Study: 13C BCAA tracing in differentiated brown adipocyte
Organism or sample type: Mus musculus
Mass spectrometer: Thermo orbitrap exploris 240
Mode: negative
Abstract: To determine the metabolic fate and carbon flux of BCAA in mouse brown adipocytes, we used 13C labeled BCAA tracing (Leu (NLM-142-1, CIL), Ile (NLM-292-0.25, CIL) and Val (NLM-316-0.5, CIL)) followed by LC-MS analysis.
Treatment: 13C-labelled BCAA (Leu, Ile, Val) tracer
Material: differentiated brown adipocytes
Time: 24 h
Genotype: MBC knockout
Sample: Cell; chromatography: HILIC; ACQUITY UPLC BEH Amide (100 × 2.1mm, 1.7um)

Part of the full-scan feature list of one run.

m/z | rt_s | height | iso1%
277.0332 | 345 | 8.3e4 | -
205.0525 | 345 | 8.1e4 | -
148.0074 | 345 | 7.1e4 | -
203.0867 | 345 | 6.9e4 | -
184.0285 | 345 | 6.9e4 | -
314.9803 | 345 | 6.9e4 | -
76.0396 | 346 | 7.9e5 | -
283.0296 | 346 | 2.5e5 | -
381.0090 | 346 | 1.8e5 | -
245.0779 | 346 | 1.8e5 | 18
321.0681 | 346 | 1.6e5 | -
165.0404 | 346 | 1.5e5 | -
221.0667 | 346 | 1.4e5 | -
225.0518 | 346 | 1.3e5 | -
337.0455 | 346 | 1.1e5 | -
115.0401 | 346 | 9.3e4 | -
290.0454 | 346 | 9.2e4 | -
207.0510 | 346 | 8.5e4 | -
83.0138 | 346 | 8.5e4 | -
383.0592 | 346 | 7.3e4 | -
132.0302 | 346 | 7.0e4 | -
163.0248 | 346 | 6.9e4 | -
342.0825 | 348 | 6.3e5 | 18
116.9725 | 348 | 1.3e5 | -
323.1072 | 348 | 9.3e4 | -
126.9050 | 348 | 7.5e4 | -
146.9660 | 349 | 9.4e5 | -
315.0809 | 349 | 2.9e5 | -
333.0917 | 349 | 2.9e5 | 15
354.0479 | 349 | 9.0e4 | -
219.9776 | 349 | 8.5e4 | -
190.0371 | 349 | 7.3e4 | -
272.0453 | 349 | 6.8e4 | -
220.0075 | 350 | 1.4e5 | -
116.0354 | 351 | 4.8e5 | 9
240.0362 | 351 | 1.6e5 | -
174.9924 | 351 | 1.3e5 | -
213.0172 | 352 | 3.2e5 | -
235.9536 | 352 | 2.1e5 | -
288.0619 | 352 | 1.9e5 | -
197.0429 | 352 | 1.9e5 | -
194.9059 | 352 | 1.6e5 | -
215.0143 | 352 | 1.1e5 | -
99.0063 | 352 | 1.1e5 | -
278.0006 | 352 | 9.4e4 | -
187.0724 | 352 | 9.1e4 | -
208.9346 | 352 | 8.8e4 | -
277.0511 | 352 | 8.8e4 | -
119.9470 | 352 | 8.6e4 | -
96.9697 | 352 | 8.2e4 | -
246.9812 | 352 | 8.0e4 | -
192.9586 | 352 | 6.9e4 | -
302.0730 | 353 | 5.7e5 | 9
143.9914 | 353 | 1.4e5 | -
157.9706 | 353 | 7.4e4 | -
172.9579 | 353 | 2.1e5 | -
262.9552 | 353 | 1.1e5 | -
157.9939 | 354 | 2.2e5 | -
162.9398 | 354 | 1.9e5 | -
252.8925 | 355 | 2.7e5 | -
350.8689 | 355 | 2.3e5 | -
94.9806 | 355 | 9.9e4 | -
235.1816 | 356 | 5.0e5 | 14
207.0636 | 356 | 2.1e5 | -
114.9803 | 357 | 2.0e5 | -
237.0617 | 357 | 1.9e5 | -
159.9652 | 357 | 1.6e5 | -
267.0907 | 357 | 1.5e5 | -
233.0780 | 357 | 1.2e5 | -
212.0332 | 357 | 1.2e5 | -
314.9803 | 357 | 1.2e5 | -
170.9701 | 357 | 1.2e5 | -
238.0933 | 357 | 1.2e5 | -
181.0717 | 357 | 1.2e5 | -
236.1656 | 357 | 9.8e4 | -
278.0437 | 357 | 8.0e4 | -
166.0146 | 357 | 7.4e4 | -
166.0622 | 357 | 6.9e4 | -
191.0674 | 357 | 6.8e4 | -
686.8112 | 358 | 8.9e5 | 22
392.8797 | 358 | 7.8e5 | 8
648.8556 | 358 | 6.3e5 | 18
588.8344 | 358 | 5.6e5 | 17
219.0655 | 358 | 5.5e5 | -
744.8531 | 358 | 5.4e5 | -
187.0014 | 358 | 5.3e5 | -
436.9062 | 358 | 3.8e5 | -
454.9173 | 358 | 3.4e5 | -
786.7659 | 358 | 2.6e5 | 40
238.9940 | 358 | 2.3e5 | -
354.9239 | 358 | 2.2e5 | -
210.9626 | 358 | 2.1e5 | -
340.9269 | 358 | 1.6e5 | -
139.9756 | 358 | 1.5e5 | -
438.9043 | 358 | 1.3e5 | -
203.0869 | 358 | 1.2e5 | -
416.0218 | 358 | 1.1e5 | -
129.0194 | 358 | 1.0e5 | -
132.9465 | 358 | 1.0e5 | -
650.8727 | 358 | 1.0e5 | -
690.7889 | 358 | 9.2e4 | -
412.9568 | 358 | 8.7e4 | -
258.9642 | 358 | 8.6e4 | -
212.9574 | 358 | 8.3e4 | -
436.9459 | 358 | 8.0e4 | -
296.9189 | 358 | 6.8e4 | -
506.8883 | 358 | 1.0e6 | 11
550.8783 | 358 | 7.9e5 | 10
648.8745 | 358 | 7.8e5 | -
452.9014 | 358 | 6.8e5 | 17
338.9288 | 358 | 6.4e5 | -
784.7882 | 358 | 5.4e5 | 27
490.8571 | 358 | 5.4e5 | 15
336.9713 | 358 | 5.2e5 | -
356.9407 | 358 | 4.6e5 | -
434.9478 | 358 | 3.9e5 | -
882.7654 | 358 | 2.9e5 | -
552.8943 | 358 | 2.6e5 | -
532.9251 | 358 | 2.1e5 | -
240.9523 | 358 | 2.1e5 | -
203.0742 | 358 | 2.0e5 | -
604.8655 | 358 | 1.8e5 | -
235.9737 | 358 | 1.3e5 | -
689.7923 | 358 | 1.2e5 | -
746.8318 | 358 | 1.2e5 | -
97.9774 | 358 | 1.1e5 | -
884.7638 | 358 | 1.1e5 | -
690.8075 | 358 | 1.0e5 | -
171.0066 | 358 | 9.7e4 | -
216.0280 | 358 | 8.2e4 | -
606.8639 | 358 | 8.1e4 | -
412.9071 | 358 | 7.4e4 | -
299.0026 | 358 | 6.9e4 | -
180.0415 | 358 | 6.9e4 | -
294.9031 | 359 | 7.1e5 | 7
119.0170 | 359 | 5.0e5 | -
182.0571 | 359 | 3.7e5 | -
150.0422 | 359 | 2.8e5 | -
137.9963 | 359 | 2.3e5 | -
172.0727 | 359 | 1.4e5 | -
265.0750 | 359 | 1.2e5 | -
173.0568 | 359 | 1.1e5 | -
132.0667 | 359 | 8.9e4 | -
227.0327 | 359 | 7.5e4 | -
884.7429 | 359 | 7.2e4 | -
688.7903 | 360 | 1.7e5 | -
590.8137 | 360 | 1.4e5 | -
158.9701 | 361 | 2.6e5 | -
492.8364 | 361 | 1.8e5 | -
448.8463 | 361 | 1.4e5 | -
530.7921 | 361 | 8.8e4 | -
116.9596 | 361 | 6.9e4 | -
252.8925 | 362 | 3.6e5 | -
236.8612 | 362 | 2.5e5 | -
350.8689 | 362 | 2.5e5 | -
334.8384 | 362 | 2.4e5 | -
135.0299 | 362 | 2.3e5 | 7
394.8590 | 362 | 1.8e5 | -
432.8150 | 362 | 1.8e5 | -
160.9493 | 362 | 1.1e5 | -
296.8824 | 362 | 1.1e5 | -
336.8366 | 362 | 7.2e4 | -
352.8671 | 362 | 7.0e4 | -
171.0662 | 363 | 1.4e5 | -
254.8907 | 363 | 7.5e4 | -
292.0611 | 364 | 3.1e5 | 19
162.9398 | 364 | 1.7e5 | -
227.0674 | 364 | 3.4e5 | 16
334.8958 | 364 | 1.5e5 | -
376.9057 | 364 | 1.4e5 | -
318.8644 | 364 | 1.2e5 | -
416.8410 | 364 | 7.4e4 | -
474.8831 | 364 | 7.1e4 | -
193.0717 | 365 | 1.2e5 | -
278.9292 | 366 | 2.4e5 | 5
236.9186 | 366 | 2.3e5 | -
220.8872 | 366 | 9.9e4 | -
167.0210 | 367 | 7.5e5 | 5
182.0319 | 367 | 1.5e5 | -
318.9218 | 368 | 1.3e5 | -
302.8904 | 368 | 7.6e4 | -
515.1025 | 369 | 1.8e5 | 27
360.9317 | 369 | 1.3e5 | -
278.9865 | 370 | 7.9e4 | -
400.9243 | 370 | 7.5e4 | -
442.9351 | 370 | 7.0e4 | -
262.9552 | 370 | 2.8e5 | -
302.9478 | 371 | 1.4e5 | -
103.0037 | 372 | 2.2e5 | 8
220.9446 | 372 | 1.7e5 | -
344.9577 | 373 | 1.9e5 | 10
193.9860 | 373 | 1.4e5 | -
500.6574 | 373 | 7.6e4 | 45
143.9914 | 374 | 2.5e5 | -
172.0251 | 374 | 1.2e5 | -
384.9504 | 374 | 1.2e5 | -
360.9891 | 374 | 1.1e5 | -
251.0773 | 374 | 9.9e4 | -
166.0621 | 374 | 7.6e4 | -
442.9925 | 374 | 6.8e4 | -
120.0294 | 375 | 2.5e5 | 10
426.9611 | 375 | 1.2e5 | -
508.9645 | 375 | 9.6e4 | 12
466.9538 | 375 | 9.6e4 | -
305.0232 | 376 | 2.8e5 | -
328.9845 | 376 | 2.7e5 | -
345.0151 | 376 | 2.5e5 | 10
410.9871 | 376 | 1.9e5 | 10
387.0258 | 376 | 1.7e5 | 10
286.9738 | 376 | 1.7e5 | -
368.9763 | 376 | 1.4e5 | -
450.9797 | 376 | 1.1e5 | -
427.0185 | 376 | 1.0e5 | -
492.9905 | 376 | 1.0e5 | -
352.9449 | 376 | 7.3e4 | -
574.9938 | 376 | 6.9e4 | -
116.9725 | 376 | 6.9e4 | -
469.0292 | 376 | 6.8e4 | 20
223.0281 | 377 | 2.6e5 | -
163.0248 | 377 | 8.6e4 | -
108.0123 | 378 | 5.5e5 | -
306.0403 | 378 | 2.9e5 | -
328.0223 | 378 | 9.2e4 | -
187.0976 | 378 | 7.7e4 | -
459.9858 | 379 | 7.1e4 | -
190.0155 | 380 | 1.0e6 | 4
281.9778 | 380 | 5.6e5 | -
361.1043 | 380 | 4.6e5 | -
286.0604 | 380 | 3.9e5 | -
272.0187 | 380 | 3.1e5 | -
321.0174 | 380 | 2.8e5 | -
110.0083 | 380 | 2.2e5 | -
148.0050 | 380 | 1.7e5 | -
230.0081 | 380 | 1.6e5 | -
312.0113 | 380 | 1.5e5 | -
403.0200 | 380 | 1.5e5 | -
354.0212 | 380 | 1.5e5 | -
188.0023 | 380 | 1.3e5 | -
124.0074 | 380 | 1.3e5 | -
295.9800 | 380 | 1.1e5 | -
295.0243 | 380 | 1.1e5 | -
394.0139 | 380 | 1.1e5 | -
292.0835 | 380 | 9.9e4 | -
165.0530 | 380 | 9.7e4 | -
288.0760 | 380 | 9.2e4 | -
109.0158 | 380 | 9.1e4 | -
443.0126 | 380 | 8.9e4 | -
377.9825 | 380 | 7.8e4 | -
205.9895 | 380 | 7.2e4 | -
344.9782 | 380 | 6.9e4 | -
518.1022 | 380 | 4.4e5 | 29
374.0936 | 380 | 3.2e5 | 13
119.9761 | 380 | 2.3e5 | -
165.0193 | 380 | 1.2e5 | -
122.9758 | 380 | 1.0e5 | -
181.0479 | 380 | 6.9e4 | -
183.0636 | 380 | 6.9e4 | -
436.0246 | 380 | 6.8e4 | -
315.0809 | 381 | 3.0e5 | 12
130.0510 | 381 | 1.1e5 | -
155.0018 | 382 | 6.9e5 | 3
194.9059 | 382 | 4.1e5 | -
327.0464 | 382 | 2.9e5 | -
134.0472 | 382 | 2.8e5 | -
235.9536 | 382 | 2.4e5 | -
409.0491 | 382 | 2.1e5 | -
116.9286 | 382 | 1.9e5 | -
133.0143 | 382 | 1.5e5 | -
213.0172 | 382 | 1.4e5 | -
88.0422 | 382 | 1.4e5 | -
115.0037 | 382 | 1.4e5 | -
203.0285 | 382 | 1.3e5 | -
123.9021 | 382 | 1.3e5 | -
246.0593 | 382 | 1.3e5 | -
126.9051 | 382 | 1.2e5 | -
344.9577 | 382 | 1.2e5 | -
240.0362 | 382 | 1.1e5 | -
288.0619 | 382 | 1.1e5 | -
197.0429 | 382 | 9.6e4 | -
114.9363 | 382 | 8.5e4 | -
302.9478 | 382 | 8.4e4 | -
236.9530 | 382 | 7.1e4 | -
158.0095 | 383 | 1.0e6 | -
185.0204 | 383 | 5.6e5 | -
305.0450 | 383 | 4.1e5 | 18
121.0885 | 383 | 3.5e5 | -
114.0197 | 383 | 1.1e5 | -
491.0525 | 383 | 9.3e4 | -
286.9738 | 384 | 2.9e5 | -
204.9706 | 384 | 2.8e5 | -
352.9449 | 384 | 1.6e5 | -
130.0622 | 384 | 1.0e6 | -
173.0180 | 384 | 1.7e5 | -
458.0743 | 385 | 1.0e6 | -
141.0222 | 385 | 9.5e5 | -
179.0381 | 385 | 9.3e5 | -
416.0524 | 385 | 9.2e5 | -
252.0466 | 385 | 6.8e5 | -
143.9914 | 385 | 5.9e5 | -
203.0742 | 386 | 9.9e5 | -
171.0275 | 386 | 6.6e5 | -
594.9901 | 386 | 6.1e5 | 47
696.9895 | 386 | 5.8e5 | -
635.9912 | 386 | 5.8e5 | -
545.9728 | 386 | 5.8e5 | 40
498.0559 | 386 | 5.5e5 | -
647.9723 | 386 | 5.2e5 | -
580.0588 | 386 | 4.3e5 | -
639.9561 | 386 | 4.2e5 | -
815.9443 | 386 | 3.5e5 | -
635.0144 | 386 | 3.3e5 | -
729.9751 | 386 | 3.2e5 | -
485.0030 | 386 | 2.7e5 | -
802.9538 | 386 | 2.4e5 | -
856.9455 | 386 | 1.9e5 | -
116.9725 | 386 | 1.8e5 | -
335.0340 | 386 | 1.8e5 | -
299.0064 | 386 | 1.5e5 | -
698.4997 | 387 | 1.0e6 | -
553.0117 | 387 | 9.0e5 | -
616.4967 | 387 | 8.7e5 | 47
832.9839 | 387 | 8.6e5 | -
821.5047 | 387 | 8.5e5 | 98
575.4954 | 387 | 8.0e5 | -
780.5026 | 387 | 8.0e5 | -
619.0196 | 387 | 7.7e5 | -
885.9651 | 387 | 7.6e5 | -
778.9924 | 387 | 7.5e5 | -
809.5242 | 387 | 7.5e5 | -
873.9854 | 387 | 7.5e5 | 54
862.0041 | 387 | 7.3e5 | 89
512.9870 | 387 | 7.0e5 | -
604.0147 | 387 | 6.5e5 | -
532.9829 | 387 | 6.3e5 | -
768.5228 | 387 | 6.3e5 | -
686.5188 | 387 | 6.3e5 | -
739.5019 | 387 | 6.2e5 | -
751.4818 | 387 | 5.4e5 | -
710.4808 | 387 | 4.9e5 | -
701.0234 | 387 | 4.6e5 | -
76.2564 | 387 | 4.4e5 | -
669.4789 | 387 | 3.7e5 | -
860.9952 | 387 | 3.1e5 | -
73.0004 | 387 | 2.8e5 | -
253.0307 | 387 | 2.6e5 | -
642.9811 | 387 | 2.4e5 | -
331.0002 | 387 | 2.3e5 | -
194.9886 | 387 | 2.2e5 | -
886.4674 | 387 | 2.1e5 | -
320.9973 | 387 | 1.7e5 | -
117.2585 | 387 | 1.7e5 | -
396.9711 | 387 | 1.1e5 | -
553.9883 | 388 | 9.8e5 | 40
844.9645 | 388 | 9.2e5 | -
586.9745 | 388 | 9.0e5 | 35
762.9610 | 388 | 8.8e5 | -
727.5209 | 388 | 7.6e5 | -
614.9861 | 388 | 7.0e5 | -
803.9630 | 388 | 6.2e5 | -
203.0864 | 388 | 6.0e5 | -
223.0256 | 388 | 5.9e5 | -
606.9708 | 388 | 4.2e5 | 47
688.9740 | 388 | 3.9e5 | -
628.4777 | 388 | 3.0e5 | -
822.9831 | 388 | 3.0e5 | -
402.9999 | 388 | 2.8e5 | -
658.9757 | 388 | 2.2e5 | -
280.9788 | 388 | 1.8e5 | -
413.0029 | 388 | 1.7e5 | -
82.0034 | 388 | 1.6e5 | -
560.9779 | 388 | 1.5e5 | -
141.0119 | 389 | 7.9e5 | -
680.9581 | 389 | 7.6e5 | -
119.0171 | 389 | 5.4e5 | -
141.0263 | 389 | 4.3e5 | -
721.9595 | 389 | 3.7e5 | -
141.0077 | 389 | 3.2e5 | -
468.0452 | 389 | 2.8e5 | -
565.9691 | 389 | 2.7e5 | -
741.9560 | 389 | 2.2e5 | -
127.9966 | 389 | 2.1e5 | -
681.4591 | 389 | 2.1e5 | -
740.9788 | 389 | 1.4e5 | -
122.0224 | 390 | 8.1e5 | -
450.9796 | 390 | 6.2e5 | -
598.9550 | 390 | 5.7e5 | -
304.0392 | 390 | 4.5e5 | -
504.9710 | 390 | 3.6e5 | -
222.0360 | 390 | 3.5e5 | -
235.1816 | 390 | 2.5e5 | -
72.0091 | 390 | 1.8e5 | -
524.9675 | 390 | 1.6e5 | -
281.1079 | 391 | 6.0e5 | 13
165.0404 | 391 | 5.1e5 | -
368.9764 | 391 | 4.7e5 | -
119.0350 | 391 | 4.4e5 | -
142.9962 | 391 | 2.8e5 | -
158.0434 | 391 | 1.6e5 | -
622.9161 | 391 | 1.5e5 | -
114.9364 | 391 | 1.1e5 | -
